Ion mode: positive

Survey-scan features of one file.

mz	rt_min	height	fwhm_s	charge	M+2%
265.962	16.68	1.3e1	8	-	-
652.677	16.69	2.2e1	9	-	-
487.360	16.69	1.9e1	5	-	-
537.520	16.69	1.6e1	3	-	-
136.024	16.69	1.6e1	5	-	-
641.557	16.69	1.4e1	4	-	-
660.640	16.70	3.1e1	15	-	-
632.609	16.71	3.1e1	5	-	-
623.616	16.71	2.5e1	5	-	-
596.601	16.72	4.3e1	9	1	-
590.556	16.72	3.4e1	5	-	-
636.635	16.72	3.3e1	5	-	-
622.624	16.72	2.8e1	5	-	-
573.515	16.72	2.2e1	8	-	-
136.019	16.72	1.2e1	5	-	-
696.641	16.72	1.1e1	4	-	-
466.427	16.72	7.1e0	4	-	-
562.531	16.73	2.9e1	13	-	-
617.574	16.73	1.8e1	3	-	-
720.697	16.73	1.7e1	3	-	-
509.482	16.73	1.2e1	7	-	-
594.581	16.73	3.7e1	4	-	-
631.582	16.73	2.0e1	8	-	-
680.717	16.73	1.0e1	5	-	-
273.164	16.74	4.1e1	5	-	-
650.654	16.74	2.9e1	6	-	-
603.550	16.74	2.1e1	3	-	-
721.570	16.74	2.1e1	4	-	-
645.611	16.74	2.0e1	5	-	-
523.493	16.74	1.9e1	7	-	-
658.623	16.74	1.8e1	4	-	-
112.088	16.74	1.6e1	6	-	-
576.546	16.75	3.0e1	6	-	-
591.572	16.76	2.5e1	5	-	-
228.195	16.76	8.1e0	7	-	-
470.452	16.76	7.1e0	7	-	-
618.594	16.77	3.4e1	7	-	-
558.491	16.77	1.7e1	4	-	-
274.175	16.77	6.1e0	3	-	-
580.569	16.78	4.2e1	7	-	-
182.192	16.78	3.8e1	18	-	-
540.543	16.78	3.0e1	12	-	-
548.510	16.78	2.3e1	9	-	-
612.629	16.78	1.3e1	6	-	-
512.516	16.79	2.1e1	2	-	-
406.334	16.79	2.1e1	6	-	-
157.087	16.79	1.6e1	3	-	-
583.614	16.79	1.6e1	4	-	-
606.587	16.79	4.1e1	8	-	-
510.505	16.79	2.2e1	3	-	-
531.381	16.79	1.7e1	5	-	-
619.583	16.80	3.0e1	7	-	-
568.568	16.80	2.8e1	7	-	-
111.019	16.80	2.5e1	5	-	-
229.139	16.80	1.2e1	4	-	-
158.968	16.80	8.9e0	3	-	-
594.593	16.81	4.2e1	10	-	-
700.676	16.81	1.3e1	5	-	-
658.632	16.82	3.0e1	3	-	-
674.649	16.82	2.8e1	6	-	-
589.539	16.82	2.5e1	6	-	-
250.173	16.82	1.9e1	5	-	-
543.133	16.82	1.4e1	6	-	-
566.555	16.83	3.4e1	4	-	-
644.599	16.83	2.3e1	7	-	-
560.507	16.83	2.2e1	3	-	-
623.626	16.83	2.1e1	4	-	-
615.542	16.83	1.8e1	3	-	-
707.612	16.83	1.0e1	4	-	-
723.643	16.83	9.1e0	5	-	-
588.539	16.84	2.8e1	5	-	-
647.627	16.84	2.5e1	6	-	-
129.989	16.84	1.8e1	8	-	-
535.485	16.84	1.8e1	7	-	-
399.305	16.84	1.7e1	5	-	-
625.636	16.84	1.7e1	3	-	-
215.122	16.84	1.4e1	4	-	-
112.082	16.84	1.0e1	5	-	-
591.555	16.84	3.3e1	5	-	-
602.560	16.84	3.1e1	8	-	-
595.576	16.84	2.7e1	3	-	-
646.635	16.84	2.6e1	6	-	-
102.084	16.84	2.1e1	3	-	-
496.488	16.84	1.5e1	2	-	-
184.986	16.84	1.5e1	4	-	-
124.087	16.84	1.3e1	5	-	-
170.100	16.84	1.2e1	5	-	-
526.416	16.84	1.1e1	3	-	-
544.478	16.85	1.1e1	3	-	-
486.500	16.85	6.1e0	5	-	-
634.618	16.86	3.9e1	13	-	-
552.543	16.86	3.4e1	6	-	-
621.601	16.86	3.2e1	4	-	-
638.643	16.86	3.1e1	6	-	-
112.015	16.86	1.6e1	3	-	-
452.413	16.86	7.1e0	5	-	-
338.349	16.87	3.8e1	7	-	-
688.660	16.87	2.0e1	5	-	-
670.608	16.87	1.5e1	5	-	-
714.677	16.87	1.0e1	5	-	-
618.579	16.88	3.4e1	3	-	-
577.551	16.88	2.7e1	3	-	-
640.631	16.88	2.0e1	3	-	-
265.965	16.88	1.8e1	7	-	-
597.616	16.88	1.5e1	5	-	-
619.461	16.88	1.0e1	4	-	-
605.567	16.89	3.5e1	6	-	-
271.168	16.89	8.1e0	5	-	-
581.579	16.90	2.9e1	4	-	-
630.587	16.90	2.9e1	4	-	-
549.507	16.90	2.1e1	5	-	-
631.580	16.90	2.1e1	5	-	-
678.689	16.90	1.8e1	5	-	-
498.513	16.90	1.2e1	4	-	-
586.531	16.90	1.6e1	7	-	-
436.334	16.90	1.1e1	4	-	-
620.598	16.91	4.7e1	7	-	-
624.643	16.91	3.4e1	17	-	-
550.534	16.91	2.7e1	7	-	-
563.518	16.91	2.1e1	5	-	-
215.123	16.91	2.0e1	5	-	-
665.668	16.91	1.5e1	5	-	-
730.711	16.91	1.5e1	4	-	-
746.708	16.91	1.1e1	4	-	-
619.593	16.92	2.9e1	6	-	-
217.106	16.92	2.2e1	5	-	-
533.476	16.92	2.0e1	4	-	-
537.517	16.92	1.8e1	3	-	-
520.477	16.92	1.7e1	6	-	-
466.423	16.92	1.2e1	6	-	-
646.625	16.93	3.1e1	5	-	-
607.598	16.93	2.7e1	4	-	-
510.497	16.93	2.1e1	7	-	-
548.494	16.94	1.8e1	3	-	-
547.488	16.94	1.6e1	5	-	-
583.607	16.94	1.2e1	5	-	-
620.615	16.95	4.2e1	11	-	-
634.624	16.95	3.7e1	6	-	-
564.547	16.95	3.3e1	9	-	-
522.504	16.95	2.0e1	6	-	-
648.639	16.95	3.0e1	8	-	-
576.559	16.96	2.5e1	4	-	-
891.470	16.96	2.4e1	4	-	-
637.635	16.96	1.1e1	3	-	-
146.980	16.97	3.7e1	5	-	-
552.546	16.97	2.5e1	2	-	-
554.565	16.97	2.5e1	9	-	-
103.958	16.97	2.4e1	19	-	-
976.563	16.98	4.8e1	6	-	-
931.497	16.98	3.6e1	5	-	-
610.619	16.98	3.5e1	6	-	-
966.619	16.98	2.0e1	6	-	-
112.090	16.98	1.7e1	5	-	-
910.482	16.99	2.5e1	3	-	-
757.526	16.99	1.4e1	5	-	-
970.622	17.00	4.0e1	3	-	-
590.567	17.00	2.7e1	4	-	-
211.171	17.00	2.6e1	5	-	-
682.669	17.00	1.2e1	4	-	-
1006.606	17.00	1.0e1	6	-	-
890.526	17.00	8.5e0	4	-	-
193.156	17.01	3.8e1	6	-	-
284.189	17.01	3.5e1	3	-	-
698.658	17.01	3.1e1	5	-	-
980.602	17.01	3.0e1	4	1	-
341.539	17.01	4.5e1	4	-	-
983.634	17.01	3.2e1	4	-	-
1127.488	17.01	2.2e1	7	-	-
1891.198	17.02	3.5e1	5	1	-
999.634	17.03	2.9e1	8	-	-
523.492	17.03	1.7e1	3	-	-
1871.097	17.03	1.6e1	4	-	-
147.931	17.03	1.6e1	5	-	-
1024.656	17.04	5.0e1	8	-	-
596.594	17.04	4.0e1	3	-	-
977.549	17.04	3.5e1	5	-	-
637.648	17.04	2.2e1	3	-	-
665.675	17.04	2.0e1	4	-	-
1038.662	17.04	2.0e1	3	-	-
170.098	17.04	1.4e1	8	-	-
732.699	17.04	1.2e1	4	-	-
706.719	17.04	1.0e1	4	-	-
950.533	17.05	3.2e1	8	1	-
951.526	17.05	3.1e1	7	-	-
576.543	17.05	3.0e1	5	-	-
995.509	17.05	2.8e1	4	-	-
921.462	17.05	1.7e1	5	-	-
149.025	17.05	1.1e1	4	-	-
602.552	17.06	3.2e1	4	-	-
936.522	17.06	2.3e1	5	-	-
599.538	17.06	2.3e1	4	-	-
600.535	17.06	2.2e1	3	-	-
512.529	17.06	1.7e1	7	-	-
1022.667	17.06	1.7e1	5	-	-
575.425	17.06	1.4e1	4	-	-
976.551	17.06	4.5e1	6	-	-
910.502	17.06	4.1e1	9	-	-
391.280	17.06	3.1e1	5	-	-
1003.547	17.06	2.0e1	7	-	-
574.524	17.06	2.0e1	5	-	-
